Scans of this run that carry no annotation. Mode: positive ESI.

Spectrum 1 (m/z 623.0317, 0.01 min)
623.0326:999 540.0065:931 477.9896:371 558.0170:303 393.9718:192 475.9938:185 455.9872:181 413.9767:124 415.9727:111 331.9542:100

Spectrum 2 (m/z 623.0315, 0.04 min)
623.0316:999 540.0051:869 477.9893:316 558.0166:306 393.9724:203 475.9931:193 455.9875:174 413.9779:134 415.9717:105 541.0088:103

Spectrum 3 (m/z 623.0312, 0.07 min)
623.0316:999 540.0057:870 477.9900:341 558.0165:303 393.9708:183 475.9931:181 455.9875:172 413.9757:143 541.0085:119 415.9717:118

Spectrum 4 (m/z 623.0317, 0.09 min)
623.0323:999 540.0066:843 477.9887:349 558.0175:308 475.9941:198 455.9880:161 393.9717:159 415.9736:122 413.9774:122 541.0104:93

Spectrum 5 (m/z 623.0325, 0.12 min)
623.0327:999 540.0065:866 477.9899:354 558.0175:311 393.9714:199 475.9939:182 455.9875:174 415.9713:130 413.9778:125 541.0084:101

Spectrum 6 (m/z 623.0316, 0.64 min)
623.0320:999 540.0064:793 477.9890:289 558.0165:249 393.9717:174 475.9939:168 455.9869:148 415.9720:106 413.9773:100 541.0081:90

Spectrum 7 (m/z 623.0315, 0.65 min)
623.0316:999 540.0062:847 477.9893:313 558.0160:298 475.9938:196 455.9877:173 393.9712:170 413.9781:118 541.0071:111 415.9746:96

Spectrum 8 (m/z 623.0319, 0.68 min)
623.0322:999 540.0060:792 477.9897:327 558.0162:255 393.9712:173 475.9937:170 455.9866:150 413.9771:111 415.9731:104 331.9545:104

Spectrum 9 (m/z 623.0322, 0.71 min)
623.0323:999 540.0062:846 477.9883:284 558.0164:267 393.9708:170 475.9937:167 455.9877:157 413.9771:119 415.9722:108 541.0079:103

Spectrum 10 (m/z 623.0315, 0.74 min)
623.0323:999 540.0063:845 477.9891:317 558.0161:281 475.9936:185 455.9883:152 393.9706:146 413.9770:128 415.9725:112 541.0062:98

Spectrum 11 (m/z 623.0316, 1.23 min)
623.0321:999 540.0056:840 477.9885:310 558.0172:264 393.9711:201 475.9914:165 455.9865:157 415.9740:126 413.9762:115 541.0079:103

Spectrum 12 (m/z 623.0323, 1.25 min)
623.0318:999 540.0065:840 477.9899:331 558.0172:276 393.9708:197 475.9932:177 455.9882:150 413.9780:116 415.9735:114 541.0099:104

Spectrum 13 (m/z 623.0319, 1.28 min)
623.0320:999 540.0066:789 477.9901:290 558.0155:249 475.9937:174 393.9703:153 455.9880:148 413.9764:121 415.9728:116 541.0073:103

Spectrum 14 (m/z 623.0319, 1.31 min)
623.0319:999 540.0058:816 477.9901:307 558.0162:256 455.9866:175 393.9696:174 475.9933:157 415.9734:122 413.9768:102 541.0083:95

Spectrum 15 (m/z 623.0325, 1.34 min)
623.0314:999 540.0061:811 477.9895:293 558.0170:239 455.9874:172 393.9707:164 475.9936:163 415.9708:108 413.9776:97 331.9546:89

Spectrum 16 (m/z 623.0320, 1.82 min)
623.0318:999 540.0059:822 477.9899:319 558.0153:268 455.9887:175 393.9699:168 475.9930:162 415.9721:116 413.9757:116 541.0080:90

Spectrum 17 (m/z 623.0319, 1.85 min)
623.0325:999 540.0057:798 477.9894:302 558.0168:254 393.9704:205 475.9938:192 455.9878:147 415.9719:120 331.9544:113 413.9777:108

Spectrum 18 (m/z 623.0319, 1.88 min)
623.0322:999 540.0059:842 477.9891:325 558.0174:273 393.9713:185 475.9942:184 455.9867:167 413.9760:120 541.0085:109 415.9732:108

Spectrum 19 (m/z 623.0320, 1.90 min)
623.0320:999 540.0067:772 477.9898:312 558.0173:275 393.9724:168 475.9945:165 415.9739:145 455.9878:141 413.9772:116 331.9543:103

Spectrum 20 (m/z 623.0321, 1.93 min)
623.0321:999 540.0054:813 477.9894:308 558.0175:242 475.9928:180 393.9710:158 455.9869:136 415.9721:113 413.9771:110 541.0073:89

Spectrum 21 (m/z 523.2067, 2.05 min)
261.1242:999 136.0753:195 262.1265:154 341.2205:72 249.0899:65 233.1292:64 244.1697:55 155.0835:49 129.1044:44 392.1060:42

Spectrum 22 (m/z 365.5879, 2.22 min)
136.0626:999 178.0721:295 159.0598:240 261.1278:184 348.0704:116 137.0652:108 132.0488:79 84.0468:61 297.1116:58 303.1379:58

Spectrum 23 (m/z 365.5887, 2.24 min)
136.0626:999 178.0740:342 159.0607:192 261.1288:160 348.0729:126 132.0497:107 130.0505:73 303.1375:73 137.0641:71 129.1030:71

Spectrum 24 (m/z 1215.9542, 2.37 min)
188.0927:999 608.2300:977 421.1465:467 170.0824:365 405.1537:275 609.2332:268 423.1613:189 204.0871:147 218.0672:137 422.1496:93

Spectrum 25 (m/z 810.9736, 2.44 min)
188.0929:999 170.0819:679 138.0558:358 218.0678:252 608.2297:222 303.1379:188 168.0670:187 421.1458:180 405.1506:158 128.0720:144

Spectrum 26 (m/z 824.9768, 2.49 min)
188.0927:999 170.0820:643 138.0559:272 608.2308:225 218.0673:221 421.1456:186 128.0711:172 168.0665:169 405.1509:140 126.0560:124

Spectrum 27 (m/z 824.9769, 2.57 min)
188.0928:999 170.0821:643 138.0560:227 218.0669:192 128.0709:189 168.0661:172 150.0558:168 650.2375:164 210.0776:157 405.1509:138

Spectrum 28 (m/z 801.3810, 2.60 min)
801.3811:999 433.2125:650 245.0965:303 737.3842:159 369.2135:150 434.2148:138 726.3488:125 613.2632:108 358.1827:97 738.3867:82

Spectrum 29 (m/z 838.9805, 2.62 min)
188.0927:999 170.0821:709 218.0670:238 650.2410:232 138.0558:216 128.0719:212 150.0563:189 168.0663:180 608.2307:174 210.0772:173

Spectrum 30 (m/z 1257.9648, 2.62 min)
188.0929:999 650.2413:719 608.2307:553 170.0821:445 210.0770:329 405.1519:282 421.1465:245 651.2436:227 463.1560:208 609.2325:166

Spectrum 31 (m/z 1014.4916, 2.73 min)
1014.4921:999 646.3241:156 950.4878:95 726.3484:92 997.4792:75 882.4422:72 613.2690:62 358.1813:59 245.0963:56 582.3253:56

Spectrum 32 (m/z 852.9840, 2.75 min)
188.0929:999 170.0821:700 650.2403:376 150.0562:302 210.0769:290 463.1571:231 218.0672:219 128.0717:214 168.0666:185 246.0984:168

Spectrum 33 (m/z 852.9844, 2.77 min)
188.0928:999 643.3315:762 170.0816:755 650.2399:347 150.0568:295 397.2092:274 642.3464:263 210.0772:232 463.1554:218 284.1242:217

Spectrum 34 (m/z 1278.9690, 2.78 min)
188.0926:999 650.2402:941 210.0777:463 170.0813:346 608.2300:271 405.1544:264 651.2451:226 463.1586:224 246.0987:223 168.0670:156

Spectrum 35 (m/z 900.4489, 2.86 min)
900.4492:999 532.2804:302 245.0963:166 836.4509:153 726.3489:137 613.2671:91 468.2831:86 533.2827:80 358.1803:71 837.4551:68

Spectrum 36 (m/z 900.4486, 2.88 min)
900.4492:999 532.2792:310 245.0966:165 726.3493:127 836.4508:115 468.2809:97 613.2647:61 533.2818:60 727.3518:60 358.1805:57

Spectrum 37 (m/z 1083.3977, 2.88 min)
188.0926:999 650.2407:937 210.0769:575 170.0821:526 463.1572:363 150.0555:334 246.0978:305 405.1507:227 651.2451:224 168.0669:169

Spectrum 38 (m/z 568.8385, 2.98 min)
230.1146:999 468.2458:230 226.1197:184 339.2035:127 213.0881:126 231.1175:117 70.0668:79 129.1033:63 469.2480:61 133.0618:56

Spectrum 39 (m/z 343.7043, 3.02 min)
214.1309:999 229.1557:669 70.0667:662 169.1096:469 197.1048:355 112.0881:252 155.0832:230 217.1345:214 311.1839:186 186.1367:173

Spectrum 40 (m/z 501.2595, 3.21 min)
230.1141:999 70.0672:246 337.2222:242 213.0888:225 155.0824:192 229.1553:190 183.1496:165 136.0765:159 261.1253:139 365.2180:104

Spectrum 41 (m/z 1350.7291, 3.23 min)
530.2978:999 229.1563:813 531.3019:395 550.2875:173 385.2446:138 437.2059:123 215.1392:118 821.4362:116 230.1595:110 341.1824:98

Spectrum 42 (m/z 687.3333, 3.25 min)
229.1555:999 440.2509:212 217.0826:196 212.1039:186 534.2185:171 230.1586:129 288.1206:84 647.3030:75 167.0823:68 309.1458:65

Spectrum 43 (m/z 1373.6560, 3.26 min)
934.4142:999 440.2509:973 1373.6560:895 935.4160:491 229.1554:433 821.3302:250 916.4020:234 534.2175:207 212.1037:201 441.2539:194

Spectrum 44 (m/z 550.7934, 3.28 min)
230.1146:999 337.2246:360 365.2198:270 136.0768:245 326.2076:211 235.1443:189 183.1502:184 155.0827:164 217.1345:160 213.0881:153

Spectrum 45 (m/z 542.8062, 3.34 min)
360.1927:999 263.1397:968 197.1296:276 296.1975:275 230.1145:263 361.1966:232 264.1433:158 169.1343:144 331.1620:140 70.0666:128

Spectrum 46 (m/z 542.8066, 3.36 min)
360.1923:999 263.1404:889 197.1297:283 296.1987:269 230.1155:220 361.1974:190 264.1428:174 229.1570:153 169.1347:134 70.0671:106

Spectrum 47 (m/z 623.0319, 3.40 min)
623.0318:999 540.0058:864 477.9893:325 558.0174:267 393.9720:153 455.9873:146 475.9936:135 413.9768:119 415.9716:106 541.0076:100

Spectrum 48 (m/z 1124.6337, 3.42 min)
926.4987:999 1124.6356:584 781.4620:515 927.5010:494 583.3241:421 782.4639:209 827.4293:186 584.3270:162 455.2661:152 928.5043:128

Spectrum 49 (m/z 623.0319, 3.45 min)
623.0335:999 540.0068:751 477.9896:302 558.0170:251 475.9939:167 393.9713:122 455.9872:112 541.0090:111 413.9793:102 331.9551:90

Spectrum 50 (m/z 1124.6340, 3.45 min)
926.4960:999 1124.6364:580 583.3252:519 927.5000:496 781.4598:473 344.1837:235 782.4584:205 827.4237:196 584.3246:168 928.5056:145

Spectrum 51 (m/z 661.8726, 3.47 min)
245.1140:999 583.3246:186 397.2436:178 246.1184:173 496.3126:169 298.1764:138 342.1807:125 229.1546:106 455.2675:81 497.3222:62

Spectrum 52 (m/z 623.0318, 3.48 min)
623.0318:999 540.0062:846 558.0166:257 477.9889:253 393.9711:183 475.9947:154 455.9872:141 415.9721:106 541.0082:94 413.9781:89

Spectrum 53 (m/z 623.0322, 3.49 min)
623.0319:999 540.0056:817 477.9893:284 558.0172:238 475.9932:196 393.9716:176 455.9878:143 413.9769:106 415.9738:106 541.0073:94

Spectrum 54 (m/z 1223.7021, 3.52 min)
926.4975:999 880.5297:664 1223.7017:618 583.3244:539 927.4992:536 881.5306:323 752.4708:194 928.5021:155 455.2666:150 584.3271:146

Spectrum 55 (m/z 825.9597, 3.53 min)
344.1824:999 725.4200:583 583.3243:410 707.4092:269 227.1037:267 726.4219:256 626.3510:189 230.1144:170 345.1856:167 584.3278:159

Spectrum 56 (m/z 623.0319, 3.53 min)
623.0317:999 540.0057:848 558.0156:288 477.9892:263 475.9942:155 393.9725:149 455.9888:137 415.9729:129 413.9773:113 541.0069:99

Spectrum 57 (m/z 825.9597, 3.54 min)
344.1827:999 725.4186:503 583.3238:419 227.1037:283 707.4092:226 726.4218:195 296.1981:184 230.1147:183 345.1857:175 626.3513:165

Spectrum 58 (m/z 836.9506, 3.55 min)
344.1830:999 230.1142:610 331.1624:430 725.4183:368 227.1039:253 296.1982:219 583.3244:208 707.4092:160 345.1860:148 626.3491:148

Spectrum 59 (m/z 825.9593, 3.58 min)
344.1821:999 583.3237:458 725.4218:393 227.1050:251 345.1851:194 707.4081:191 726.4214:185 230.1141:175 626.3527:158 584.3271:156

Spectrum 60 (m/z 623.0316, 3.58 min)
623.0324:999 540.0065:794 477.9889:294 558.0170:286 475.9928:176 393.9701:143 455.9868:129 415.9719:108 413.9776:106 541.0068:91

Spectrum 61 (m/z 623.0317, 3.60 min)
623.0316:999 540.0056:845 477.9901:305 558.0168:287 475.9948:175 393.9716:164 455.9865:141 413.9778:136 541.0078:108 415.9727:106

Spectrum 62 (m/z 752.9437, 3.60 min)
360.1924:999 263.1397:340 361.1954:233 751.4366:70 211.1435:60 229.1544:47 638.3516:47 362.1958:44 264.1426:40 459.2617:32

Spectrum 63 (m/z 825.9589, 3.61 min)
344.1818:999 725.4186:404 583.3223:340 227.1054:225 230.1160:210 296.1991:206 584.3293:178 707.4081:172 626.3484:167 726.4225:148

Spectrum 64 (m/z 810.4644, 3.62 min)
360.1928:999 263.1395:258 361.1956:173 638.3530:62 245.1146:55 264.1400:52 344.1840:50 229.1541:47 228.1383:43 583.3229:42

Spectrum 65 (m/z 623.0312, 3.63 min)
623.0317:999 540.0058:807 477.9892:313 558.0157:266 455.9881:190 393.9713:189 475.9942:170 413.9771:123 415.9717:116 541.0075:111

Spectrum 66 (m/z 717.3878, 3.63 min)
245.1151:999 409.2091:691 583.3249:582 508.2791:371 381.2150:334 310.1395:223 584.3250:217 169.1355:174 455.2663:170 509.2796:140

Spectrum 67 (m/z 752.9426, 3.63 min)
360.1929:999 263.1396:380 361.1949:207 751.4343:73 264.1417:64 638.3518:61 229.1559:53 459.2632:44 537.2969:37 409.2452:32

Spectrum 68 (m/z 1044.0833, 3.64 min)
245.1144:999 827.4318:466 583.3249:232 828.4319:205 246.1191:162 584.3282:139 1032.6047:104 455.2698:96 926.5035:80 373.1678:75

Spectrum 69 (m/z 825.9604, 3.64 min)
344.1836:999 583.3245:302 725.4240:294 227.1049:287 707.4077:215 726.4238:196 230.1132:184 296.1967:182 345.1853:167 197.1310:158

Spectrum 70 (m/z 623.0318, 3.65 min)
623.0309:999 540.0059:850 477.9893:339 558.0175:297 475.9943:191 393.9706:189 455.9876:156 415.9723:119 413.9769:117 331.9536:109

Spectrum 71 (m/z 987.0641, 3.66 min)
245.1138:999 583.3221:302 827.4264:222 344.1828:128 828.4296:117 751.4371:95 342.1815:85 584.3242:84 355.1567:70 246.1156:64

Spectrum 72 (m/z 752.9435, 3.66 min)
360.1929:999 263.1389:238 361.1944:218 229.1577:120 751.4319:88 344.1814:71 459.2607:66 638.3447:63 169.1352:60 70.0678:56

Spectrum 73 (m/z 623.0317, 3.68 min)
623.0320:999 540.0056:748 477.9892:310 558.0169:291 393.9694:169 475.9927:155 455.9879:145 415.9732:127 413.9775:107 541.0095:87

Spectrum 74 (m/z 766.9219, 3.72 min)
508.2769:999 344.1823:995 409.2089:973 583.3237:789 381.2144:407 607.3449:350 480.2825:286 509.2811:277 227.1039:271 584.3267:253

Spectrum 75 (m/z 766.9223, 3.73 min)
508.2768:999 409.2094:892 344.1827:848 583.3246:761 381.2140:427 227.1038:317 480.2828:282 607.3450:278 584.3279:272 509.2800:257

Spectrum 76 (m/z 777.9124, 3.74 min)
409.2088:999 508.2771:759 344.1812:539 381.2146:405 169.1356:359 607.3456:331 509.2830:322 480.2822:238 310.1424:235 410.2084:232

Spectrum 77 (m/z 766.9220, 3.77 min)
508.2752:999 344.1827:977 409.2089:879 583.3239:762 381.2141:496 310.1410:371 584.3229:350 509.2806:295 169.1358:270 227.1039:267

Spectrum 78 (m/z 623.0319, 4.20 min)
623.0319:999 540.0059:845 477.9892:308 558.0159:291 455.9867:188 393.9710:173 475.9921:169 413.9778:128 415.9716:120 541.0073:105

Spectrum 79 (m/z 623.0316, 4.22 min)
623.0314:999 540.0060:858 477.9886:283 558.0164:279 475.9937:188 393.9701:174 455.9875:127 413.9772:118 415.9715:94 331.9554:93

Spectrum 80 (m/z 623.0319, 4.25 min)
623.0325:999 540.0063:788 477.9902:311 558.0156:271 475.9945:185 455.9860:174 393.9713:170 415.9727:119 413.9764:107 541.0107:89

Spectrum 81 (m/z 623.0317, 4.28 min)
623.0319:999 540.0056:833 477.9890:348 558.0164:272 393.9716:197 475.9939:165 455.9867:152 413.9765:119 415.9731:107 541.0103:102

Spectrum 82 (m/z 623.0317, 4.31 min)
623.0323:999 540.0069:847 477.9897:330 558.0184:266 475.9936:179 393.9712:176 455.9865:165 413.9787:123 541.0111:119 415.9743:105

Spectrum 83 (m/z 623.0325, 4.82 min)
623.0325:999 540.0059:841 477.9898:327 558.0159:297 393.9710:185 475.9944:184 455.9869:136 415.9712:112 541.0086:104 331.9543:102

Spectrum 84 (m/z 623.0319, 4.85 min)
623.0316:999 540.0062:878 558.0170:312 477.9897:279 475.9943:186 393.9706:159 455.9885:150 415.9713:120 331.9539:117 413.9766:115

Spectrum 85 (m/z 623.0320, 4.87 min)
623.0325:999 540.0072:807 477.9889:308 558.0159:298 475.9916:167 393.9703:163 455.9877:158 415.9721:119 413.9767:117 541.0081:97

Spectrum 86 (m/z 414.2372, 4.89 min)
414.2373:999 396.2271:298 397.2339:62 329.1678:43 398.2405:18

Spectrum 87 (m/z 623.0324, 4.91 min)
623.0326:999 540.0063:772 477.9911:316 558.0169:276 475.9935:165 393.9703:143 455.9885:135 415.9728:107 413.9785:95 541.0104:75

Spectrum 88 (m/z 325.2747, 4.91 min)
130.0665:999 207.0929:365 195.0922:190 206.0868:70 131.0678:49 208.0952:48 192.0708:37

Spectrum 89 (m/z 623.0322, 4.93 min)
623.0321:999 540.0058:766 558.0180:250 477.9901:246 475.9943:169 393.9711:149 413.9766:125 455.9873:120 415.9721:98 541.0088:90

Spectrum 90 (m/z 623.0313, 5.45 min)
623.0320:999 540.0063:898 477.9888:298 558.0168:260 475.9944:189 393.9706:186 455.9872:181 413.9768:125 415.9719:119 541.0087:117

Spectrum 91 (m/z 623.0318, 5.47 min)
623.0320:999 540.0062:844 477.9901:353 558.0165:288 475.9944:183 393.9698:177 455.9886:155 413.9778:115 541.0103:114 415.9729:108

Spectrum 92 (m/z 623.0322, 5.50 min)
623.0319:999 540.0062:829 477.9895:339 558.0171:282 475.9947:174 393.9709:157 455.9867:156 413.9766:111 415.9722:103 541.0076:89

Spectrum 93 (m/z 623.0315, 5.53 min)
623.0320:999 540.0058:852 477.9904:330 558.0171:284 475.9928:199 393.9700:186 455.9886:152 413.9763:127 541.0093:104 415.9709:99

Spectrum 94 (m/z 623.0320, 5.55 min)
623.0314:999 540.0054:869 477.9896:309 558.0165:291 393.9704:202 475.9939:183 455.9877:145 413.9780:137 415.9720:108 541.0082:95

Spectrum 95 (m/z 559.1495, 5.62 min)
559.1508:999 133.0862:40 361.0305:24

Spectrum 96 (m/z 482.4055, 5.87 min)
299.0623:999 225.0451:799 223.0650:767 300.0638:251 301.0607:167 281.0531:155 224.0658:133 226.0422:132 285.0128:129 355.0727:115

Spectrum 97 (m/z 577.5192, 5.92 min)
575.4117:999 577.5185:470 437.3611:295 438.3643:133 123.1156:98 95.0874:95 127.1121:78 311.2555:55 239.2349:54

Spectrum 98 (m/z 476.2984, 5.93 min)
476.2983:999 474.2856:276 473.3466:67 420.2340:55 299.0612:37 418.2213:24 355.0797:21 474.3456:20 225.0462:19 252.1241:19

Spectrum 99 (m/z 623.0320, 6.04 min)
623.0322:999 540.0063:916 477.9894:347 558.0161:280 475.9940:210 393.9709:191 455.9873:156 415.9720:145 413.9771:126 541.0063:101

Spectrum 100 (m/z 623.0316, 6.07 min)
623.0316:999 540.0056:859 477.9904:349 558.0171:299 475.9939:212 455.9881:202 393.9702:181 415.9734:132 413.9779:116 541.0082:105

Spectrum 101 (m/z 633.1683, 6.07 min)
633.1677:999 305.1066:23

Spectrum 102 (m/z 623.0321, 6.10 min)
623.0320:999 540.0065:744 477.9893:295 558.0169:261 393.9717:172 455.9881:145 475.9914:137 541.0096:107 413.9770:107 415.9748:83

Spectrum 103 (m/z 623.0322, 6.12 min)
623.0330:999 540.0064:874 477.9889:349 558.0170:286 475.9942:234 393.9714:186 455.9875:185 541.0099:128 415.9727:122 413.9785:118

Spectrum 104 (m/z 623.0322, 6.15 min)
623.0320:999 540.0058:858 477.9896:322 558.0169:285 475.9951:201 393.9705:198 455.9877:163 413.9774:122 415.9737:119 331.9542:114

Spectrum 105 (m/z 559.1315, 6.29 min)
559.1314:999 357.0681:143 301.0609:100 225.0564:86 224.0664:76 223.0649:75 287.0085:74 299.0603:72 227.0408:64 358.0704:59

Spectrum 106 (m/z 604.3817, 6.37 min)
604.3821:999 602.3651:449 548.3198:94 465.3948:52 549.3205:32 546.2989:30 547.3081:25 474.2559:18 466.3993:13 492.2613:10

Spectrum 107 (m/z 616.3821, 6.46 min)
616.3820:999 560.3193:107 540.0082:38 562.3336:36 561.3223:35 475.9846:15 486.2458:14 504.2584:10 563.3370:9 309.1339:9

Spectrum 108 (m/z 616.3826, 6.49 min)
616.3808:999 560.3198:99 539.9960:95 558.0103:79 477.9866:74 475.9929:45

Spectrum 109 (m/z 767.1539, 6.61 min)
767.1514:999 195.0033:477 577.5178:141 765.4662:60 578.5225:45 198.9742:35 599.4996:23 765.5154:22 239.2394:17 413.0876:16

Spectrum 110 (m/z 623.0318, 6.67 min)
623.0326:999 540.0060:846 477.9900:313 558.0160:274 475.9944:203 393.9703:173 455.9879:155 541.0079:119 415.9732:117 413.9767:116

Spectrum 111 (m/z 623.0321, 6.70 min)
623.0322:999 540.0062:877 477.9899:362 558.0176:274 475.9927:178 393.9708:160 455.9878:155 415.9734:114 331.9546:114 541.0073:114

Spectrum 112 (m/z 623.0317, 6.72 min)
623.0314:999 540.0050:840 477.9882:319 558.0160:294 475.9929:186 455.9865:176 393.9714:174 413.9763:141 415.9734:116 541.0082:104

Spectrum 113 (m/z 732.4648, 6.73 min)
732.4653:999 730.4517:531 563.5020:237 676.4016:69 564.5092:57 674.3877:51 677.4127:28 195.0070:22 95.0873:20 675.3939:19

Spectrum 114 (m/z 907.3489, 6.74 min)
907.3494:999 765.4542:32

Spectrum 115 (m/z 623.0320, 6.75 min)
623.0319:999 540.0062:839 477.9884:346 558.0161:313 393.9702:211 475.9936:184 455.9871:163 415.9721:139 413.9775:125 331.9547:109

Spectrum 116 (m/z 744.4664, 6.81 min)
744.4659:999 195.0040:285 577.5198:91 688.4042:48 549.4871:48 690.4125:32 571.4697:23 550.4929:20 689.4073:19 575.5025:17

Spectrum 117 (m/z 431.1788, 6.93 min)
431.1783:999 429.3190:189 415.1478:89 416.1555:84

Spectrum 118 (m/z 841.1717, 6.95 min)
841.1710:999 417.0319:15 415.0382:13 549.4911:11 360.0281:11 339.0572:9 431.0647:9 492.0531:9 553.1677:8 418.0368:8

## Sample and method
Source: Escherichia coli
Instrument: impact HD
Strain: BL21
Genotype: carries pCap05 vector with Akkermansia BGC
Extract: methanol-water (4:1)
Study: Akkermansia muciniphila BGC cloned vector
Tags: Gut microbiome, Akkermansia muciniphila
